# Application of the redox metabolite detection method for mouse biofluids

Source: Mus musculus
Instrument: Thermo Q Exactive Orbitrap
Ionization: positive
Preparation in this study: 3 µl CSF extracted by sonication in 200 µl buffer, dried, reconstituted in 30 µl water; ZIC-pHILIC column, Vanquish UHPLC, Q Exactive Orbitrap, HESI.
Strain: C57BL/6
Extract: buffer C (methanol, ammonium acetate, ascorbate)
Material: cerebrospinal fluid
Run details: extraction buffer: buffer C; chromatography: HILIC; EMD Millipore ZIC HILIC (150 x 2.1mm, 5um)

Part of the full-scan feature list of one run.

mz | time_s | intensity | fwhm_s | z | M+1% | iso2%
181.159 | 1205 | 1.7e4 | 24 | - | - | -
652.760 | 1206 | 5.0e4 | 15 | - | - | -
820.728 | 1206 | 3.6e4 | 17 | - | - | -
454.842 | 1206 | 3.0e4 | 18 | - | - | -
714.765 | 1206 | 3.0e4 | 11 | - | - | -
502.838 | 1206 | 2.6e4 | 14 | - | - | -
500.817 | 1206 | 2.5e4 | 12 | - | - | -
589.823 | 1206 | 2.1e4 | 11 | - | - | -
568.783 | 1208 | 8.2e4 | 14 | - | - | -
586.785 | 1208 | 3.9e4 | 23 | - | - | -
630.782 | 1208 | 3.6e4 | 9 | - | - | -
736.743 | 1208 | 2.6e4 | 8 | - | - | -
379.237 | 1208 | 2.5e4 | 27 | - | - | -
692.747 | 1208 | 2.5e4 | 11 | - | - | -
670.801 | 1208 | 2.3e4 | 9 | - | - | -
550.217 | 1208 | 2.2e4 | 15 | - | - | -
779.768 | 1208 | 1.9e4 | 9 | - | - | -
87.044 | 1208 | 1.8e4 | 12 | - | - | -
608.776 | 1209 | 5.1e4 | 14 | - | - | -
674.747 | 1209 | 4.7e4 | 14 | - | - | -
268.902 | 1209 | 4.3e4 | 24 | - | - | -
692.783 | 1209 | 2.9e4 | 12 | - | - | -
842.705 | 1209 | 2.8e4 | 11 | - | - | -
358.880 | 1209 | 2.6e4 | 20 | - | - | -
412.866 | 1209 | 2.5e4 | 8 | - | - | -
464.844 | 1209 | 2.4e4 | 14 | - | - | -
780.711 | 1209 | 2.4e4 | 8 | - | - | -
348.877 | 1209 | 2.1e4 | 11 | - | - | -
200.164 | 1209 | 1.8e4 | 21 | - | - | -
690.720 | 1209 | 1.7e4 | 8 | - | - | -
434.844 | 1209 | 1.4e4 | 8 | - | - | -
334.873 | 1211 | 6.1e4 | 21 | - | - | -
418.856 | 1211 | 5.0e4 | 17 | - | - | -
440.838 | 1211 | 3.4e4 | 24 | - | - | -
436.840 | 1211 | 2.8e4 | 14 | - | - | -
608.801 | 1211 | 2.8e4 | 14 | - | - | -
524.819 | 1211 | 2.6e4 | 12 | - | - | -
668.732 | 1211 | 2.0e4 | 9 | - | - | -
202.933 | 1211 | 1.5e4 | 8 | - | - | -
584.757 | 1212 | 3.8e4 | 14 | - | - | -
